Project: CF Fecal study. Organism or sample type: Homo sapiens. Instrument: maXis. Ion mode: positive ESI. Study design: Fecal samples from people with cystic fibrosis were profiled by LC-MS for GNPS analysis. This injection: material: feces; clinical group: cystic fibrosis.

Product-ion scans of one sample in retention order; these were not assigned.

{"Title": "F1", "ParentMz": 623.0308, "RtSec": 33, "moz": [125.990,186.965,269.934,274.934,289.944,291.940,292.922,309.953,312.002,331.956,332.940,333.947,351.963,352.951,353.954,354.940,391.973,393.969,413.975,415.975,455.988,457.981,475.994,477.991,540.007,541.002,558.022,623.031], "I": [17,8,8,9,18,14,9,12,9,12,8,8,20,13,15,8,9,21,18,14,15,10,26,28,60,10,23,100]}

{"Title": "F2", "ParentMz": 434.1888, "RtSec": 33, "moz": [112.038,112.112,127.085,127.121,152.987,155.120,158.976,169.096,170.099,170.996,175.119,189.007,200.139,201.071,207.015,210.084,222.159,235.056,240.167,272.143,276.079,303.036,306.140,307.132,321.049,392.180,416.174,434.188], "I": [4,4,7,3,3,3,4,18,3,12,5,15,3,9,4,3,4,3,3,5,3,14,4,4,11,7,3,100]}

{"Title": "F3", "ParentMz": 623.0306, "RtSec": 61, "moz": [245.938,268.922,269.936,272.939,287.948,289.944,290.927,309.953,331.955,332.937,333.948,349.965,351.961,373.967,391.974,393.971,411.984,413.975,414.967,415.973,455.987,457.983,475.994,477.988,540.008,558.014,602.022,623.030], "I": [13,8,9,8,14,11,12,9,31,9,14,10,11,15,11,26,9,38,8,15,26,10,52,44,76,47,10,100]}

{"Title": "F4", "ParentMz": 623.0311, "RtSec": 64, "moz": [185.949,243.942,245.934,247.930,269.937,289.944,290.929,309.954,311.947,329.955,331.954,336.955,351.958,352.945,353.956,393.970,395.966,413.978,415.972,433.986,455.989,457.984,475.992,476.993,477.989,540.006,558.012,623.030], "I": [10,9,9,13,15,31,11,14,9,11,17,10,13,12,13,43,10,23,32,11,29,11,39,10,54,100,37,88]}

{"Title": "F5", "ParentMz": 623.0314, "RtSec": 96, "moz": [125.991,186.962,245.936,269.936,270.985,274.932,285.951,289.944,290.004,309.952,329.957,331.952,333.949,351.960,353.959,393.971,395.968,413.976,415.969,455.985,457.988,475.992,477.987,478.984,540.006,541.009,558.015,623.030], "I": [14,6,7,12,8,7,6,9,9,7,7,15,9,22,17,34,8,14,18,24,7,29,37,7,59,12,29,100]}

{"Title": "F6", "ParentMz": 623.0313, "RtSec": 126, "moz": [125.992,229.921,269.934,269.999,287.949,289.942,290.927,291.937,292.922,311.946,331.955,349.960,351.959,353.952,391.974,393.970,413.975,414.978,415.972,416.966,455.986,457.977,475.994,477.989,540.004,541.009,558.015,623.033], "I": [15,10,12,9,8,17,12,12,8,9,26,13,18,13,9,30,28,8,25,9,20,9,29,36,72,8,28,100]}

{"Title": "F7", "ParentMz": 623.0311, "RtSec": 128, "moz": [125.992,245.938,248.980,267.941,274.931,287.947,289.941,290.926,291.935,329.958,331.954,333.950,351.958,371.973,393.970,411.980,413.975,414.961,415.974,455.986,457.982,475.991,477.988,478.991,540.004,541.008,558.015,623.031], "I": [10,9,9,11,16,12,18,14,10,17,18,15,26,9,41,20,25,9,16,32,14,34,65,12,74,13,35,100]}

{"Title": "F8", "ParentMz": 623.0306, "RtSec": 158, "moz": [125.991,227.929,247.931,248.918,269.937,289.943,290.925,291.937,311.004,329.961,331.954,333.948,349.961,351.963,353.956,393.970,395.959,413.979,415.974,455.985,457.982,475.994,477.986,520.001,540.006,541.003,558.015,623.031], "I": [11,11,12,10,14,24,18,11,10,13,11,11,11,14,12,32,13,22,24,25,14,38,42,15,84,15,38,100]}

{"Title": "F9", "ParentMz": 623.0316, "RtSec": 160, "moz": [186.963,204.973,212.913,247.932,287.947,289.944,290.925,291.940,292.921,311.945,331.953,349.963,351.960,353.950,393.971,395.963,413.974,415.971,455.988,456.987,457.981,475.993,477.989,478.991,540.006,541.011,558.014,623.029], "I": [10,9,11,16,11,14,10,10,12,9,42,11,14,9,40,9,37,17,37,9,13,37,41,11,90,12,40,100]}

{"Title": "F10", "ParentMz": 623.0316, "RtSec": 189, "moz": [125.991,228.975,247.928,248.979,269.938,274.929,287.943,289.947,291.942,292.922,309.947,311.949,327.959,331.952,351.962,353.956,393.970,413.979,414.964,415.968,416.960,455.988,475.993,477.988,540.007,541.009,558.017,623.030], "I": [15,10,14,9,11,12,14,15,11,18,13,10,10,24,14,12,59,34,12,35,13,31,31,39,81,14,38,100]}

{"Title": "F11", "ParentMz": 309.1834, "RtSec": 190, "moz": [101.069,110.073,116.072,120.082,142.120,143.117,144.081,169.129,175.118,185.108,187.143,188.146,197.132,215.139,216.143,231.109,255.109,256.113,262.141,271.182,272.126,273.118,288.201,289.152,289.204,290.144,300.178,307.162], "I": [11,10,8,12,10,8,17,9,26,12,100,12,9,12,8,9,12,10,9,9,8,12,14,16,8,19,15,12]}

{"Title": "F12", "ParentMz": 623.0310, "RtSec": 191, "moz": [191.959,204.975,225.071,245.937,269.936,274.929,287.946,289.944,290.928,291.937,329.958,331.951,333.950,349.962,351.957,353.955,373.962,393.969,395.966,413.978,415.972,455.988,475.991,477.987,540.004,541.002,558.015,623.032], "I": [12,13,14,10,16,15,12,16,20,12,21,22,12,13,29,13,11,50,13,38,24,47,31,50,73,12,35,100]}

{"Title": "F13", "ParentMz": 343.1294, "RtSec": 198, "moz": [120.080,129.107,154.067,156.063,159.091,166.088,168.042,175.120,183.079,187.116,193.068,197.129,201.127,224.026,227.108,227.169,343.128], "I": [5,5,6,7,7,8,7,5,5,6,5,10,10,10,5,6,100]}

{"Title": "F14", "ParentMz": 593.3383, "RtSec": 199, "moz": [120.064,128.105,136.110,144.100,148.060,168.062,185.166,188.129,213.159,215.140,216.126,227.176,234.134,235.137,236.137,269.185,332.218,347.218,348.224,375.212,376.210,377.216,474.282,475.283,591.336,593.340], "I": [3,4,4,3,10,3,5,3,4,3,6,3,100,16,2,2,2,10,4,25,6,3,13,3,2,57]}

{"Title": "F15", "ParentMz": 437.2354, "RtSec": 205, "moz": [101.067,110.070,112.112,129.100,132.105,133.059,136.078,167.121,172.077,177.053,180.096,182.081,187.105,199.184,208.094,216.134,225.168,245.109,254.134,265.168,279.139,352.153,378.053,394.188,403.284,429.740,435.223,437.235], "I": [7,9,5,8,7,5,11,5,6,5,5,15,9,7,5,6,9,7,7,5,9,5,6,7,10,12,6,100]}

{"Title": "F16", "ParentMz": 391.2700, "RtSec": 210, "moz": [114.090,124.075,128.105,149.026,170.058,175.119,179.093,180.101,181.103,182.117,199.073,203.102,209.128,216.120,230.146,231.169,245.111,259.099,263.138,273.181,274.122,274.185,288.199,303.170,303.219,304.177,305.176,309.179], "I": [10,15,8,8,8,8,8,100,11,11,11,8,7,9,7,10,7,7,11,23,12,8,8,71,10,26,14,9]}

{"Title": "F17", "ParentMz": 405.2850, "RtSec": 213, "moz": [103.122,110.068,120.079,124.076,125.081,147.079,159.086,162.090,166.083,171.112,179.119,180.102,181.107,188.069,197.127,200.037,205.101,224.137,247.109,285.124,294.146,303.171,303.212,304.174,305.180,306.139,387.231,390.222], "I": [4,4,4,19,4,5,4,5,5,4,6,100,15,7,4,4,6,4,4,4,4,76,8,22,7,5,4,4]}

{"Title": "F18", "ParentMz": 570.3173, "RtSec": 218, "moz": [132.097,134.086,185.163,191.093,213.125,215.086,216.133,230.072,245.114,282.110,330.199,395.126,570.316], "I": [4,5,7,5,11,4,5,5,11,4,5,5,100]}

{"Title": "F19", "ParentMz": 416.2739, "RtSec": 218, "moz": [112.112,113.114,126.054,127.084,132.104,134.066,147.068,158.117,159.125,161.072,162.038,203.081,213.161,215.141,219.145,225.200,233.094,260.148,271.202,272.201,273.123,277.117,299.195,300.200,301.104,375.189,414.212,416.269], "I": [15,7,5,11,10,5,9,100,13,5,8,9,6,6,5,5,7,5,41,12,15,5,20,5,5,7,9,11]}

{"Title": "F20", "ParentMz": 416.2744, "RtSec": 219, "moz": [112.112,120.079,129.099,135.090,136.084,157.135,158.117,159.127,166.085,171.109,180.104,185.128,185.163,201.121,213.161,229.120,229.153,230.160,231.169,233.152,243.086,245.120,245.185,271.200,272.204,278.076,299.195,416.270], "I": [11,9,5,7,10,7,100,9,6,10,12,12,9,9,7,9,8,12,23,10,6,5,5,57,17,8,30,11]}

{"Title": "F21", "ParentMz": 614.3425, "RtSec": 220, "moz": [101.067,131.059,147.076,159.079,185.091,197.128,207.115,213.125,217.117,225.123,227.098,260.156,261.168,301.157,322.101,353.180,466.267,483.288,498.238,594.376,611.316,612.331,614.342], "I": [3,4,4,3,4,5,3,4,4,2,5,6,4,4,2,6,5,2,3,2,3,8,100]}

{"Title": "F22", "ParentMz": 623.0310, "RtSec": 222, "moz": [129.107,186.962,248.980,267.942,269.937,287.946,289.942,290.928,291.937,331.953,332.963,333.951,349.960,351.965,393.970,394.969,413.977,415.975,455.987,475.991,477.985,540.005,541.008,558.014,605.344,606.337,621.344,623.031], "I": [8,8,15,11,11,12,17,16,11,27,9,15,8,9,24,10,15,25,23,25,31,60,16,18,13,8,8,100]}

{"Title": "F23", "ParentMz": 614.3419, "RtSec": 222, "moz": [182.084,213.125,215.141,237.127,247.110,408.190,452.256,484.282,611.297,614.345], "I": [17,15,15,11,20,11,11,19,14,100]}

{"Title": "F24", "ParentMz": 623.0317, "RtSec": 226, "moz": [248.981,250.912,269.935,274.930,289.945,290.923,291.940,311.947,331.953,333.946,351.957,353.953,373.963,393.973,395.965,399.188,413.971,415.978,433.994,455.989,457.983,475.992,476.992,477.988,478.981,540.003,558.020,623.030], "I": [9,10,15,9,13,12,10,9,16,13,25,10,8,26,12,12,22,14,8,28,9,29,9,21,9,64,27,100]}

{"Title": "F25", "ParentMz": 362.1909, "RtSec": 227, "moz": [133.085,144.080,145.023,155.099,166.088,177.110,180.101,188.103,206.089,210.112,211.118,219.119,221.138,223.141,227.115,229.129,254.144,261.161,303.165,314.123,338.172,351.199,351.698,359.183,359.680,362.191], "I": [16,12,8,5,30,12,7,17,6,12,5,10,8,5,5,5,6,7,6,5,5,14,8,6,8,100]}

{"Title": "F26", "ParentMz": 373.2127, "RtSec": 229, "moz": [120.081,131.070,133.086,134.089,144.077,146.094,155.098,166.089,175.098,177.112,178.115,180.102,188.100,199.124,205.099,210.116,211.141,219.115,221.138,222.142,229.151,232.130,243.148,265.163,276.156,309.194,362.223,362.718], "I": [9,9,77,8,67,9,31,72,11,100,9,9,39,28,11,33,9,8,30,12,12,17,23,9,8,17,23,20]}

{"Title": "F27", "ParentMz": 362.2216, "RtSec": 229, "moz": [102.066,111.072,124.080,133.086,146.095,151.098,155.099,166.091,168.108,177.112,178.119,188.107,199.125,208.130,219.124,221.137,222.140,243.149,265.162,277.090,283.178,291.171,304.197,309.194,318.190,327.197,340.204,353.220], "I": [18,6,14,100,13,5,65,8,8,91,5,4,17,6,7,40,3,11,11,5,5,5,3,4,4,4,3,8]}

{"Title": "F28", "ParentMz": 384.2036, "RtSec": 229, "moz": [133.085,144.076,151.052,166.090,177.111,188.104,197.111,210.115,217.103,221.110,232.129,245.116,260.125,261.126,263.126,264.133,280.163,311.202,326.168,329.205,329.690,348.222,373.214,373.716,374.215,381.699,382.199,384.204], "I": [12,8,2,23,13,13,3,7,3,2,5,4,3,3,22,4,2,3,9,2,2,3,11,10,4,6,5,100]}

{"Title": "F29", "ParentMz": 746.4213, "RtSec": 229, "moz": [151.045,204.084,228.100,725.437,742.468,743.465,746.420], "I": [2,2,2,2,6,3,100]}

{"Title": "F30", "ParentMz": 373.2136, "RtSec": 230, "moz": [133.086,134.088,144.077,146.094,155.097,166.089,168.111,175.097,177.112,178.115,188.102,199.124,210.116,216.114,221.138,222.142,229.153,232.130,243.150,265.159,284.179,309.189,331.182,353.215,362.163,362.221,362.722,373.211], "I": [100,10,44,7,35,52,7,12,97,12,44,25,23,7,20,14,10,22,8,8,7,8,7,8,8,17,8,10]}

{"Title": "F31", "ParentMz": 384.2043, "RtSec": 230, "moz": [131.049,133.086,144.077,166.089,175.100,175.119,177.111,180.139,188.102,189.125,210.116,218.110,232.128,236.036,252.171,254.140,260.123,263.126,322.199,326.173,338.156,351.704,373.211,373.717,374.208,381.693,382.201,384.204], "I": [3,13,9,13,5,3,10,3,19,3,8,3,10,3,4,4,4,9,3,6,3,3,18,12,5,7,3,100]}

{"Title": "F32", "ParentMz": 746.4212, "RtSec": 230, "moz": [133.082,177.113,180.101,299.175,345.150,356.218,742.460,743.464,744.437,744.488,746.421], "I": [2,3,2,2,2,3,10,3,2,2,100]}

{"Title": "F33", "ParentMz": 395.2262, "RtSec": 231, "moz": [102.067,133.086,134.088,144.077,145.083,146.095,155.099,166.090,168.105,177.112,178.115,180.103,188.103,199.125,210.117,221.138,232.130,239.149,243.150,254.141,265.168,309.189,384.235,384.738,395.226], "I": [11,99,14,45,6,10,31,75,6,100,15,6,39,37,27,45,14,10,15,12,15,10,15,18,13]}

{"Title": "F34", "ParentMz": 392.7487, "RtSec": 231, "moz": [102.067,124.080,133.086,134.090,144.077,146.092,155.100,166.090,168.106,175.096,177.112,178.114,180.103,188.103,195.124,199.125,210.115,221.138,232.128,243.150,265.164,287.180,309.191,340.205,362.227,384.235,384.738,385.239], "I": [7,5,100,10,19,11,27,40,6,6,98,7,10,16,6,46,13,65,7,29,25,6,8,7,6,43,13,7]}

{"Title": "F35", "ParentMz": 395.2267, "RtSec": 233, "moz": [102.067,131.070,133.086,144.076,146.094,155.098,164.106,166.090,175.094,177.112,178.115,187.107,188.103,199.096,199.125,210.116,221.137,222.140,232.129,243.151,254.142,265.165,309.192,331.175,340.209,384.238,384.736,395.224], "I": [7,9,89,45,9,32,5,44,10,100,11,10,47,6,34,33,60,8,14,13,9,17,7,7,9,24,19,17]}

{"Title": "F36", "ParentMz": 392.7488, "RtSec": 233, "moz": [102.067,111.075,124.080,128.106,131.069,133.086,134.090,144.077,146.095,155.099,166.090,177.112,178.113,180.100,188.103,199.126,210.116,221.138,232.128,243.152,265.165,288.201,309.192,362.221,384.235,384.736,385.228,391.188], "I": [12,5,12,5,6,81,6,12,8,27,20,100,8,8,19,29,8,50,7,25,13,4,6,5,31,10,5,6]}

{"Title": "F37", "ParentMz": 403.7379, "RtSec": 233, "moz": [102.068,124.081,131.071,133.086,144.079,146.094,155.099,166.088,168.106,177.112,178.116,180.102,188.103,195.121,199.124,210.117,221.138,232.128,243.152,254.144,265.168,266.162,303.166,309.190,384.238,384.739,395.225,395.726], "I": [7,14,7,84,8,6,41,20,13,100,7,10,8,6,22,13,27,12,14,13,9,5,10,7,12,10,27,6]}

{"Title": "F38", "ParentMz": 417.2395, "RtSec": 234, "moz": [102.069,124.080,131.069,133.086,134.089,144.077,146.092,155.099,166.090,175.096,177.112,178.114,188.103,199.125,210.116,221.139,232.129,243.153,254.142,260.112,265.164,288.109,309.190,384.233,406.249,406.749,415.262,417.239], "I": [8,8,6,100,10,26,9,25,48,9,89,10,38,36,24,43,22,15,12,8,15,6,13,6,15,13,5,12]}

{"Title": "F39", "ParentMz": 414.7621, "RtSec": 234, "moz": [102.067,124.080,133.086,134.089,144.077,146.094,155.099,166.090,168.105,175.097,177.112,178.116,188.103,199.125,210.116,221.138,222.142,232.130,243.151,254.141,265.165,309.190,353.216,397.242,406.248,406.748,407.248,414.761], "I": [11,6,100,9,17,5,35,32,5,9,91,10,33,42,17,67,6,10,28,9,22,12,7,7,30,19,5,9]}

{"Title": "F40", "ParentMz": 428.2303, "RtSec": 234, "moz": [133.086,144.077,166.090,175.094,177.112,178.116,188.102,210.116,221.137,232.129,233.070,233.131,254.143,255.144,261.128,265.164,276.154,277.099,298.168,417.238,417.741,418.239,418.745,425.221,425.726,426.240,426.719,428.230], "I": [11,11,17,3,11,2,17,13,4,13,2,2,9,2,2,1,4,2,2,26,10,5,2,8,5,3,2,100]}

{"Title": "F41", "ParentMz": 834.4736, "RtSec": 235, "moz": [133.084,177.111,301.160,370.083,371.090,450.036,813.487,830.521,831.523,831.682,834.474], "I": [1,2,1,4,2,3,1,6,5,1,100]}

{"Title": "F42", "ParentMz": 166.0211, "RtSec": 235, "moz": [93.039,105.044,106.031,107.038,108.043,110.005,111.010,121.039,133.039,134.047,135.047,137.016,138.023,139.008,148.009,166.020], "I": [1,2,1,2,3,1,1,1,4,15,1,18,3,2,1,100]}

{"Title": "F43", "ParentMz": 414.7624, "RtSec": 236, "moz": [102.067,130.066,133.085,134.088,135.055,136.074,143.119,144.077,146.094,155.098,166.090,177.113,188.102,195.124,199.125,205.072,210.115,221.138,232.130,236.035,243.152,265.164,309.187,370.083,371.085,372.081,406.246,406.748], "I": [5,6,80,6,16,6,7,15,5,24,17,60,18,7,35,8,11,36,9,41,11,8,8,100,15,10,18,9]}

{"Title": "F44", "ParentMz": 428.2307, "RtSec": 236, "moz": [102.068,111.073,124.080,131.069,133.086,134.090,144.076,146.093,155.099,164.105,166.088,168.107,175.097,177.112,178.115,188.101,190.120,195.122,199.126,210.116,221.138,232.129,243.150,265.164,309.190,417.239,417.737,428.230], "I": [17,3,10,3,88,5,4,15,44,3,4,7,6,100,5,3,5,3,35,2,37,3,11,11,4,6,5,18]}

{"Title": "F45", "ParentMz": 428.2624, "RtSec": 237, "moz": [102.068,124.080,133.086,134.088,146.093,155.099,156.102,159.102,164.105,168.107,175.097,177.112,178.115,195.122,199.125,219.122,221.138,222.142,239.148,243.152,265.165,283.176,309.190,327.201,353.217,397.239,415.254,428.258], "I": [10,12,92,4,14,56,2,2,3,7,6,100,5,2,35,2,45,3,3,13,14,2,6,2,2,2,2,7]}

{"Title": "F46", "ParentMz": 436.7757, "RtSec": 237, "moz": [102.067,124.081,133.086,134.089,144.077,146.095,155.100,166.090,175.095,177.113,178.115,188.103,199.125,210.116,221.139,232.129,239.149,243.152,254.143,265.165,309.190,353.217,384.235,397.242,428.261,428.762,429.263,436.774], "I": [13,8,90,5,22,5,20,24,5,100,7,23,37,19,78,11,6,30,8,29,10,6,6,6,35,13,6,9]}

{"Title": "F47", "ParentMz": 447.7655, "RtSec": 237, "moz": [102.066,133.086,144.077,145.133,155.099,166.090,177.113,180.102,188.103,199.124,210.117,221.138,232.129,243.151,254.143,265.165,276.155,298.168,303.171,428.263,428.763,436.774,437.274,437.774,439.253,439.756,440.258,447.763], "I": [8,75,13,16,11,28,41,44,34,16,32,22,33,11,28,15,19,8,41,32,13,30,13,9,100,35,12,18]}

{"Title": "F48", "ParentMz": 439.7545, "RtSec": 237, "moz": [102.067,124.080,133.086,144.076,146.093,155.099,166.089,175.098,177.112,178.116,188.102,199.125,210.117,221.139,222.142,232.129,243.150,254.141,261.130,265.164,276.155,309.190,349.186,391.192,428.260,428.759,429.265,439.749], "I": [10,7,100,54,11,22,62,9,89,8,67,22,36,35,10,37,11,14,6,19,11,9,6,6,9,14,7,9]}

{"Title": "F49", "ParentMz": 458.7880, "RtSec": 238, "moz": [102.067,124.080,131.069,133.086,134.090,144.077,155.100,166.090,177.112,178.115,188.104,199.125,210.117,221.139,232.130,239.149,243.151,254.143,265.165,276.155,287.177,309.190,353.218,397.242,406.245,450.274,450.776,458.786], "I": [18,6,7,100,6,14,22,20,98,7,24,42,14,65,12,8,29,6,23,8,8,15,11,9,5,39,16,16]}

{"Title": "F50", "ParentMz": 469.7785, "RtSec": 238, "moz": [102.068,133.086,134.089,144.077,166.090,177.112,178.116,188.104,199.125,210.116,221.138,232.129,243.152,254.142,265.164,276.156,298.167,439.253,450.275,450.777,451.277,458.788,459.289,459.790,461.266,461.767,462.267,469.776], "I": [6,47,5,12,20,42,5,21,6,18,22,24,9,22,9,15,4,7,29,10,6,35,15,10,100,39,12,24]}

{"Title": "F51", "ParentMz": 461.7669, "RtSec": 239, "moz": [102.068,124.080,133.086,134.089,144.077,155.098,166.089,175.096,177.112,178.114,188.103,199.125,210.115,221.139,232.129,243.151,254.141,265.164,276.155,287.179,309.190,353.217,397.242,450.273,450.775,458.787,459.290,461.766], "I": [7,12,95,7,28,20,37,6,100,8,46,19,37,37,35,18,18,17,8,5,7,5,6,13,16,7,7,9]}
